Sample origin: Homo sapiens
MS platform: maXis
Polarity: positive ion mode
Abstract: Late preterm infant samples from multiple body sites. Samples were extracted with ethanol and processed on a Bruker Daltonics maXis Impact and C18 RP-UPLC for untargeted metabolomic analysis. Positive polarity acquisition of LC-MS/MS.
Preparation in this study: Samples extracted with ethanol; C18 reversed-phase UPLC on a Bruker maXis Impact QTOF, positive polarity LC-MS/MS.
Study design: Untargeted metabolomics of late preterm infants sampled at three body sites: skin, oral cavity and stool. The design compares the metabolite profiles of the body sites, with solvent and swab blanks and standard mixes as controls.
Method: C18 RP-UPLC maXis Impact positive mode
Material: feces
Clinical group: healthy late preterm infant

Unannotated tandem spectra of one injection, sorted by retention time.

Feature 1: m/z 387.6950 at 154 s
dominant (>30%) | 110.072; 120.081; 257.124
intermediate (10-30%) | 72.082; 128.108; 164.110; 171.077; 176.108; 212.124; 230.141; 239.115
minor (<10%) | 74.061; 102.055; 156.077

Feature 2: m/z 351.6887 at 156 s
dominant (>30%) | 349.184
intermediate (10-30%) | 86.098; 116.071; 129.102; 147.113; 173.130; 350.188
minor (<10%) | 84.081; 127.051; 130.087; 157.136; 173.056; 244.095; 260.199

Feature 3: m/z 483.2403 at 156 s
dominant (>30%) | 86.097; 120.081; 133.062; 207.112; 217.119
intermediate (10-30%) | 70.066; 129.104; 201.124; 212.104; 218.119; 235.109; 263.102; 280.129; 453.199

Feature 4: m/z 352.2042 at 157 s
dominant (>30%) | 86.097; 129.103; 147.114; 173.129; 350.188
intermediate (10-30%) | 84.082; 116.071; 127.051; 128.106; 130.087; 145.062; 173.057; 244.094; 349.184

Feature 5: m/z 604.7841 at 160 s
dominant (>30%) | 213.124; 217.119
intermediate (10-30%) | 86.097; 185.130; 249.090; 277.087; 303.112
minor (<10%) | 70.066; 104.051; 144.102; 157.134; 199.108; 218.121; 237.125

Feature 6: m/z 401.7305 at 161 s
dominant (>30%) | 129.103; 201.124
intermediate (10-30%) | 84.082; 86.097; 141.104; 156.102; 202.127; 270.182; 287.208
minor (<10%) | 96.082; 142.086; 183.113; 189.069; 229.122

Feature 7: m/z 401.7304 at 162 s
dominant (>30%) | 86.097; 129.103; 201.124
intermediate (10-30%) | 84.082; 141.102; 156.104; 270.183; 287.208
minor (<10%) | 88.041; 104.051; 113.107; 159.114; 189.071; 202.129

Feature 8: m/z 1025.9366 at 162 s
dominant (>30%) | 274.093; 292.104
intermediate (10-30%) | 204.087; 275.096; 530.284
minor (<10%) | 126.055; 167.034; 186.077; 197.045; 215.056; 256.082; 293.107; 495.185; 884.439

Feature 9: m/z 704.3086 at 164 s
dominant (>30%) | 213.125; 274.093; 440.186; 460.278
intermediate (10-30%) | 167.033; 197.046; 228.135; 292.104; 329.184; 365.139; 410.178; 412.193; 442.270; 494.220

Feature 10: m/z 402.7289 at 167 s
dominant (>30%) | 86.097; 116.071; 147.113; 161.093; 173.055; 173.129; 244.094; 286.141
intermediate (10-30%) | 74.062; 84.082; 129.102; 130.087; 143.081; 260.197

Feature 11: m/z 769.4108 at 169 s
dominant (>30%) | 277.191; 305.189; 307.202; 317.188; 335.197; 404.256; 523.315; 553.326
intermediate (10-30%) | 196.134; 325.213; 434.268; 524.321; 535.316; 554.329

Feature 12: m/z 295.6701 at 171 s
dominant (>30%) | 86.097; 130.066; 132.081; 159.093; 170.060; 173.129
intermediate (10-30%) | 84.082; 128.107; 129.102; 130.087; 141.103; 147.113; 160.095; 204.135

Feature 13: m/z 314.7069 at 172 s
dominant (>30%) | 105.034; 149.060
intermediate (10-30%) | 129.103
minor (<10%) | 70.065; 84.082; 86.097; 106.039; 141.103; 150.064; 230.151; 254.151

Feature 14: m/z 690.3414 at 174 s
dominant (>30%) | 213.124
intermediate (10-30%) | 214.127; 329.117
minor (<10%) | 116.070; 248.095; 301.121; 311.107; 347.129; 394.183; 424.191; 442.201; 460.212; 478.224; 636.310

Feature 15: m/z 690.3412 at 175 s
dominant (>30%) | 213.124
intermediate (10-30%) | 214.127; 329.119
minor (<10%) | 116.071; 248.097; 301.122; 311.108; 326.208; 347.128; 424.193; 442.204; 460.215; 478.223; 636.311

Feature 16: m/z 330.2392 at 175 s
dominant (>30%) | 149.060
intermediate (10-30%) | 86.097; 105.035; 185.165
minor (<10%) | 72.083; 110.073; 150.064

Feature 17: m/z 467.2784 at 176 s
dominant (>30%) | 86.097; 147.114; 199.182; 230.115; 379.204
intermediate (10-30%) | 101.072; 120.082; 129.104; 157.098; 212.106; 227.175; 278.154; 313.154; 331.161

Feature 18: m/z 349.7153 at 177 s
dominant (>30%) | 253.167; 270.193
intermediate (10-30%) | 70.066; 72.082; 86.098; 185.105; 199.091; 211.154; 215.141; 254.170; 299.222; 341.263
minor (<10%) | 169.135; 227.086

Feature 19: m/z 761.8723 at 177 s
dominant (>30%) | 186.077; 204.087; 274.093; 292.104
intermediate (10-30%) | 126.055; 138.055; 144.067; 167.034; 168.067; 197.046; 256.081; 275.098; 751.439; 753.427

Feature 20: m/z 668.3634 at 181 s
dominant (>30%) | 277.192; 305.188; 422.267; 452.278
intermediate (10-30%) | 196.134; 230.139; 307.202; 317.187; 325.213; 335.199; 423.270; 434.267; 453.282
minor (<10%) | 278.195

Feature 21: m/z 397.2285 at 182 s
dominant (>30%) | 86.097; 120.082; 129.103; 130.086; 147.113; 171.114; 181.099; 207.113; 248.161
intermediate (10-30%) | 84.082; 230.149; 282.145; 349.211; 359.197

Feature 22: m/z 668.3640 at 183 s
dominant (>30%) | 277.193; 305.187; 422.267; 452.278
intermediate (10-30%) | 164.108; 196.134; 230.138; 278.195; 307.203; 335.198; 423.271; 434.267; 453.282
minor (<10%) | 309.183

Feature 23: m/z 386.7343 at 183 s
dominant (>30%) | 86.097; 129.102; 143.119; 201.124
intermediate (10-30%) | 84.082; 101.073; 144.121; 156.103; 171.115; 229.121; 239.152; 240.134; 246.181; 356.228

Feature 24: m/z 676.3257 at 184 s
dominant (>30%) | 213.124; 365.138
intermediate (10-30%) | 214.128; 252.091; 337.106; 351.123
minor (<10%) | 116.071; 163.077; 201.123; 253.097; 323.128; 338.110; 366.143; 464.208

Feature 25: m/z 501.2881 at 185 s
dominant (>30%) | 212.129; 230.139; 277.192; 307.203; 325.213
intermediate (10-30%) | 86.097; 143.118; 164.106; 196.134; 248.149; 305.188; 309.183; 422.266; 452.280

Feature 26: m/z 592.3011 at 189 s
dominant (>30%) | 159.091; 199.109; 213.125; 227.103; 311.108; 329.118; 344.184
intermediate (10-30%) | 116.071; 229.119; 301.121; 347.129; 365.136; 394.181; 424.192

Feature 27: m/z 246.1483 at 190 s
dominant (>30%) | 135.056; 149.071; 201.103; 218.129
intermediate (10-30%) | 84.081; 86.098
minor (<10%) | 136.059; 140.106; 173.073; 189.105; 197.017; 202.110; 215.021; 219.133

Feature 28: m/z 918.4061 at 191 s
dominant (>30%) | 274.094; 292.104; 545.296
intermediate (10-30%) | 167.035; 204.088; 275.097; 546.298; 888.472; 889.475
minor (<10%) | 179.036; 186.077; 197.045; 256.083; 655.368

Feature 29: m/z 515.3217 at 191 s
dominant (>30%) | 171.113; 186.125; 285.157
intermediate (10-30%) | 86.097; 87.057; 172.072; 214.120; 215.142; 226.120; 271.141; 286.156; 339.205; 356.232; 384.225

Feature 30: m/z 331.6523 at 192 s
dominant (>30%) | 149.061
intermediate (10-30%) | 105.034; 120.082
minor (<10%) | 110.072; 150.064; 235.120

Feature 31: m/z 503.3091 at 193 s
dominant (>30%) | 89.061; 133.087
intermediate (10-30%) | 86.098; 177.114; 201.122
minor (<10%) | 70.066; 87.046; 116.073; 134.088; 149.060; 175.095; 213.124; 221.138; 258.108

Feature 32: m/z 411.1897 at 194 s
dominant (>30%) | 221.057; 234.088; 262.083
intermediate (10-30%) | 151.051; 198.113; 263.085
minor (<10%) | 84.045; 123.056; 175.052; 191.044; 217.063; 220.074; 222.059; 280.094

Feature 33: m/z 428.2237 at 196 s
dominant (>30%) | 110.071; 120.082; 166.086; 280.141
intermediate (10-30%) | 84.046; 86.098; 102.057; 121.083; 213.124; 223.156; 262.129; 267.090; 281.144; 393.226

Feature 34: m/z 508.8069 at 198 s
dominant (>30%) | 86.097; 147.114; 185.166; 213.161
intermediate (10-30%) | 72.083; 130.086; 173.129; 189.089; 201.123; 244.092; 260.198; 284.162; 286.141; 503.288

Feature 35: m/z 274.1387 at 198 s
dominant (>30%) | 110.072; 120.082
intermediate (10-30%) | 103.055; 162.103
minor (<10%) | 70.066; 93.046; 93.071; 111.076; 121.085; 156.078; 163.107; 166.062; 207.125; 235.121

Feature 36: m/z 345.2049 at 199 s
dominant (>30%) | 86.097; 105.034; 129.102; 159.093; 163.075
intermediate (10-30%) | 84.082; 130.065; 164.078; 170.062; 173.130; 181.049; 185.165; 186.124; 248.093

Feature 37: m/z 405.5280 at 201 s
dominant (>30%) | 110.071; 120.082; 212.128; 230.140; 323.199; 371.221
intermediate (10-30%) | 86.097; 164.107; 168.103; 196.135; 210.114; 231.143; 324.202; 353.206

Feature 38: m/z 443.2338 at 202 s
dominant (>30%) | 116.054; 116.072; 159.096; 187.091; 215.086
intermediate (10-30%) | 70.068; 86.098; 113.072; 144.048; 188.096; 216.090; 441.286
minor (<10%) | 229.155; 233.080

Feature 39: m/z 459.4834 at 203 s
dominant (>30%) | 110.072; 120.081; 136.076; 235.121; 237.125
intermediate (10-30%) | 84.082; 129.103; 130.087; 147.114; 166.062; 192.102; 207.124; 257.141; 283.145

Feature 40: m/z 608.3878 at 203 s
dominant (>30%) | 89.061; 133.087; 177.113
intermediate (10-30%) | 195.187; 213.124; 223.182; 237.125; 251.177; 267.158; 591.362; 608.381
minor (<10%) | 87.045; 110.072; 221.139

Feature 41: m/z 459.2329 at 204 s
dominant (>30%) | 110.072; 120.081; 136.077; 235.119
intermediate (10-30%) | 84.082; 129.104; 130.086; 147.114; 166.063; 207.124; 237.124; 257.141; 285.136
minor (<10%) | 137.081

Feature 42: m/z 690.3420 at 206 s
dominant (>30%) | 213.124
intermediate (10-30%) | 214.128; 329.119
minor (<10%) | 116.071; 133.087; 248.096; 301.123; 311.108; 326.211; 347.128; 424.192; 442.203; 460.213; 675.385

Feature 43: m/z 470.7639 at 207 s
dominant (>30%) | 120.081
intermediate (10-30%) | 86.097; 207.114; 233.166; 248.162; 446.264
minor (<10%) | 121.084; 129.102; 147.113; 171.113; 181.098; 199.109; 282.147; 349.210

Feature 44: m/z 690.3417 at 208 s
dominant (>30%) | 213.124
intermediate (10-30%) | 214.127; 329.118
minor (<10%) | 116.071; 248.096; 301.123; 311.107; 319.134; 326.208; 347.129; 424.193; 442.203; 460.214; 478.223

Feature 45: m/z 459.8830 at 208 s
dominant (>30%) | 110.072; 120.082; 136.076
intermediate (10-30%) | 86.097; 119.050; 166.062; 207.123; 235.120
minor (<10%) | 116.071; 137.076; 211.184; 212.120; 257.143; 282.122

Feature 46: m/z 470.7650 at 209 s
dominant (>30%) | 110.073; 120.082; 136.077
intermediate (10-30%) | 86.098; 146.065; 207.116; 217.102; 233.164; 235.117; 237.124; 245.097; 248.162; 400.161; 446.262

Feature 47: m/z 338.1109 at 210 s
dominant (>30%) | 121.066; 252.089; 338.109
intermediate (10-30%) | 110.061; 116.071; 136.077; 164.109; 225.131; 336.188

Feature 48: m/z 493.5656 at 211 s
dominant (>30%) | 110.072; 120.082; 136.076; 237.124
intermediate (10-30%) | 166.063; 174.092; 192.103; 195.089; 207.125; 225.099; 235.120; 257.139; 400.165
minor (<10%) | 212.118

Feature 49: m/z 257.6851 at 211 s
dominant (>30%) | 72.082; 84.082; 86.098; 110.097; 125.107; 128.071; 129.139; 151.124; 193.170
intermediate (10-30%) | 82.067; 118.087; 123.093; 154.159; 223.181

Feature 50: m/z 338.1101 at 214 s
dominant (>30%) | 70.068; 110.060; 164.109; 252.091; 338.107
intermediate (10-30%) | 84.082; 86.096; 89.061; 112.081; 116.074; 128.072; 243.163; 244.164

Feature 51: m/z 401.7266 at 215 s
dominant (>30%) | 89.060; 99.045; 110.072; 111.044; 133.088; 136.076; 215.023; 251.083; 303.143; 305.156; 347.169; 349.187; 375.199; 391.197

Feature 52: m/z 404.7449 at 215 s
dominant (>30%) | 110.072; 120.080; 136.077; 235.120; 237.125; 303.146
intermediate (10-30%) | 162.101; 166.059; 192.104; 207.125; 238.128; 285.136; 382.192; 400.201

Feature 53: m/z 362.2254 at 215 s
dominant (>30%) | 89.060; 105.035; 133.086; 163.076
intermediate (10-30%) | 73.030; 80.055; 102.069; 164.078; 175.087
minor (<10%) | 96.082; 124.083; 177.117; 185.071; 231.077

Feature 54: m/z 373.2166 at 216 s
dominant (>30%) | 89.061; 109.103; 133.088; 149.060; 177.113; 193.159; 211.169; 212.129
intermediate (10-30%) | 95.086; 134.089; 135.116; 151.148; 175.146; 240.120

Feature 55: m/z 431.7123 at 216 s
dominant (>30%) | 110.072; 120.082; 235.121; 400.165
intermediate (10-30%) | 86.099; 106.050; 166.063; 207.124; 212.107; 257.143; 285.137; 382.156; 382.194; 401.168

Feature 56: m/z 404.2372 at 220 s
dominant (>30%) | 89.061; 133.087; 144.102; 177.113; 381.199
intermediate (10-30%) | 86.097; 102.070; 144.079; 207.055; 218.098; 233.071; 251.081; 277.097; 321.127

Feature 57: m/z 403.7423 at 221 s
dominant (>30%) | 86.098; 89.061; 133.087; 144.104; 170.117; 177.113; 198.116; 216.124; 226.109; 251.083; 381.195
intermediate (10-30%) | 152.107; 156.104; 277.098

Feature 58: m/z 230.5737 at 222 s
dominant (>30%) | 105.035; 149.061; 197.013; 215.024
intermediate (10-30%) | 95.050; 106.038; 160.992; 179.003
minor (<10%) | 77.040; 150.064; 163.030; 181.040; 198.017; 216.028

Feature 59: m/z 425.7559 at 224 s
dominant (>30%) | 89.060; 133.086; 177.115; 403.213
intermediate (10-30%) | 105.034; 144.077; 152.996; 180.991; 218.099; 221.140; 233.073; 240.113; 251.082; 277.096

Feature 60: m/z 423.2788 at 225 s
dominant (>30%) | 105.034; 149.061
intermediate (10-30%) | 89.060; 133.087; 177.115; 229.075; 247.087; 403.210
minor (<10%) | 144.079; 150.064; 196.086; 211.098; 251.079; 277.096

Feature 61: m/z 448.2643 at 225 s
dominant (>30%) | 89.061; 133.087; 177.113
intermediate (10-30%) | 111.046; 144.078; 158.062; 175.087; 221.139; 233.077; 234.085; 235.086; 251.080; 277.102; 425.222

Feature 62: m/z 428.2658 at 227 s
dominant (>30%) | 73.031; 89.061; 133.087
intermediate (10-30%) | 80.056; 86.099; 87.045; 102.069; 124.080; 177.113
minor (<10%) | 120.081; 134.089; 146.095; 213.122; 426.217

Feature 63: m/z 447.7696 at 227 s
dominant (>30%) | 89.061; 133.086; 177.113
intermediate (10-30%) | 144.078; 221.140; 233.073; 240.112; 251.081; 277.098; 321.123; 425.226
minor (<10%) | 80.055; 166.093; 196.085

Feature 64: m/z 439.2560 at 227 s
dominant (>30%) | 89.060; 133.087; 177.115
intermediate (10-30%) | 73.030; 80.056; 87.046; 102.069; 124.080; 134.090; 233.079; 437.250
minor (<10%) | 120.082; 144.078; 146.096

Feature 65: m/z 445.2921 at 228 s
dominant (>30%) | 89.061; 133.086; 177.113; 233.080
intermediate (10-30%) | 124.082; 166.093; 225.167; 251.082; 277.098; 425.234
minor (<10%) | 103.039; 211.145; 234.082; 383.158

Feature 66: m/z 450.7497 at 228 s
dominant (>30%) | 89.061; 133.086; 447.740; 448.239; 450.751
intermediate (10-30%) | 80.053; 86.097; 87.046; 103.039; 121.065; 144.078; 166.093; 177.111; 291.201

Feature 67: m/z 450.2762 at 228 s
dominant (>30%) | 89.061; 102.069; 133.086; 177.114
intermediate (10-30%) | 73.030; 80.056; 87.045; 103.041; 124.081; 129.102; 155.099; 181.134; 447.244; 447.741

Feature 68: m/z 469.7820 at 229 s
dominant (>30%) | 89.061; 133.086; 177.113
intermediate (10-30%) | 102.069; 144.078; 166.093; 221.139
minor (<10%) | 80.056; 124.081; 134.089; 251.083; 262.127; 277.096; 447.239

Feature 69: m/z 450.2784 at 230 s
dominant (>30%) | 89.061; 133.087
intermediate (10-30%) | 73.031; 80.056; 87.045; 102.069; 155.102; 173.129; 177.113
minor (<10%) | 86.093; 120.081; 124.082; 134.089; 221.139

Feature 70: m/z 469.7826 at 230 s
dominant (>30%) | 89.060; 133.087; 177.112
intermediate (10-30%) | 102.068; 124.083; 144.078; 166.092; 221.138; 447.237
minor (<10%) | 87.045; 131.070; 218.099; 262.127; 277.097

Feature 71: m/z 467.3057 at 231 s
dominant (>30%) | 89.061; 133.087; 177.113
intermediate (10-30%) | 80.057; 87.045; 102.068; 103.041; 110.073; 124.082; 146.094; 166.092; 196.089; 240.115; 447.242

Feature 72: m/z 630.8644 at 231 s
dominant (>30%) | 89.061; 133.087; 213.125
intermediate (10-30%) | 177.113; 214.126; 261.132; 305.159; 323.150; 349.186; 352.171; 380.168; 393.212; 437.239; 481.263

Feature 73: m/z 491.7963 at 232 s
dominant (>30%) | 89.061; 133.087; 177.113
intermediate (10-30%) | 124.082; 144.078; 166.092; 221.138
minor (<10%) | 87.045; 102.069; 134.089; 146.094; 240.115; 251.081; 469.253

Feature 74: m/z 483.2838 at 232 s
dominant (>30%) | 89.060; 133.087; 177.113
intermediate (10-30%) | 80.056; 87.045; 102.069; 124.082; 335.238; 410.273
minor (<10%) | 90.063; 144.078; 155.101; 221.138; 317.228

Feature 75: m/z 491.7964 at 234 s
dominant (>30%) | 89.061; 133.087; 177.112
intermediate (10-30%) | 73.030; 87.045; 102.069; 124.082; 149.060; 475.173
minor (<10%) | 120.080; 134.089; 144.078; 166.090; 221.140

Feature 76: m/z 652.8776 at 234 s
dominant (>30%) | 337.107
intermediate (10-30%) | 89.061; 133.087; 213.125; 338.110
minor (<10%) | 155.070; 177.113; 199.099; 311.083; 329.116; 339.115; 393.211; 437.239; 525.293

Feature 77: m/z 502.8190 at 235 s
dominant (>30%) | 89.061; 133.087; 177.113
intermediate (10-30%) | 73.030; 102.069; 124.082; 144.078
minor (<10%) | 80.057; 87.044; 134.090; 146.095; 221.141; 255.171; 501.263

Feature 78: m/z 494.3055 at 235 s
dominant (>30%) | 89.061; 133.087
intermediate (10-30%) | 73.030; 80.057; 87.046; 102.069; 124.082; 177.112; 241.134; 299.142; 475.176
minor (<10%) | 134.092; 146.094; 155.102

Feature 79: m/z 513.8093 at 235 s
dominant (>30%) | 89.061; 133.087; 177.114
intermediate (10-30%) | 124.081; 144.077; 166.091; 221.139
minor (<10%) | 80.056; 87.046; 102.068; 146.095; 155.100; 188.105; 491.267

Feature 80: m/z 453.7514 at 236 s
dominant (>30%) | 145.050
intermediate (10-30%) | 89.060; 133.087; 177.113
minor (<10%) | 73.031; 99.045; 101.023; 124.083; 146.053; 161.066; 174.074; 196.089; 224.084; 246.096

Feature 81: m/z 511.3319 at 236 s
dominant (>30%) | 89.061; 133.087; 177.113
intermediate (10-30%) | 102.068; 124.081; 144.078; 166.089; 188.106; 352.225
minor (<10%) | 73.030; 87.045; 126.023; 178.117; 221.143

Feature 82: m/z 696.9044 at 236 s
dominant (>30%) | 89.061; 133.087; 177.113
intermediate (10-30%) | 155.072; 213.125; 243.123; 261.133; 287.148; 305.160; 349.184; 393.211; 437.239; 481.267; 525.292

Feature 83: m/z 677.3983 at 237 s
dominant (>30%) | 89.061; 133.087; 177.113; 337.107; 365.138; 674.362
intermediate (10-30%) | 155.072; 213.124; 338.112; 366.140; 437.238; 481.266; 674.866; 675.360

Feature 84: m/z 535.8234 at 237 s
dominant (>30%) | 89.061; 133.087; 144.079; 177.113
intermediate (10-30%) | 102.069; 166.092; 221.140
minor (<10%) | 87.046; 124.082; 134.091; 146.096; 155.101; 178.117; 188.104

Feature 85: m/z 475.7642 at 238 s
dominant (>30%) | 133.087; 145.050; 299.141
intermediate (10-30%) | 89.060; 99.045; 177.114; 300.142
minor (<10%) | 101.024; 102.069; 144.079; 146.054; 174.074; 196.087; 271.145

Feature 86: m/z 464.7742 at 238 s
dominant (>30%) | 89.061; 133.087; 145.050
intermediate (10-30%) | 99.046; 102.069; 177.114
minor (<10%) | 73.030; 87.045; 101.024; 124.081; 146.052; 156.076; 189.078; 233.104

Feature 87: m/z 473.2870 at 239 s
dominant (>30%) | 89.060; 133.087; 145.050; 299.141
intermediate (10-30%) | 99.045; 177.113; 300.144
minor (<10%) | 144.079; 174.074; 196.086; 218.102; 221.141; 233.105; 251.080

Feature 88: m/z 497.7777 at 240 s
dominant (>30%) | 133.087; 145.050
intermediate (10-30%) | 89.061; 99.045; 144.078; 177.113
minor (<10%) | 102.069; 124.081; 146.053; 166.092; 174.074; 196.087; 221.139; 233.104

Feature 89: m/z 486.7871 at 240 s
dominant (>30%) | 133.087; 145.050
intermediate (10-30%) | 89.061; 99.044; 177.113
minor (<10%) | 87.045; 101.024; 102.070; 124.082; 144.078; 146.055; 146.094; 155.100; 233.105

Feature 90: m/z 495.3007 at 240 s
dominant (>30%) | 89.061; 133.087; 145.050
intermediate (10-30%) | 99.044; 177.113
minor (<10%) | 101.024; 102.069; 124.081; 144.078; 146.054; 174.075; 196.087; 221.141; 233.103

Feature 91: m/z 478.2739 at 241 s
dominant (>30%) | 89.061; 133.087; 145.051
intermediate (10-30%) | 73.030; 80.057; 99.046; 102.069; 124.081; 177.113; 299.142; 453.308
minor (<10%) | 101.023; 294.219; 300.143
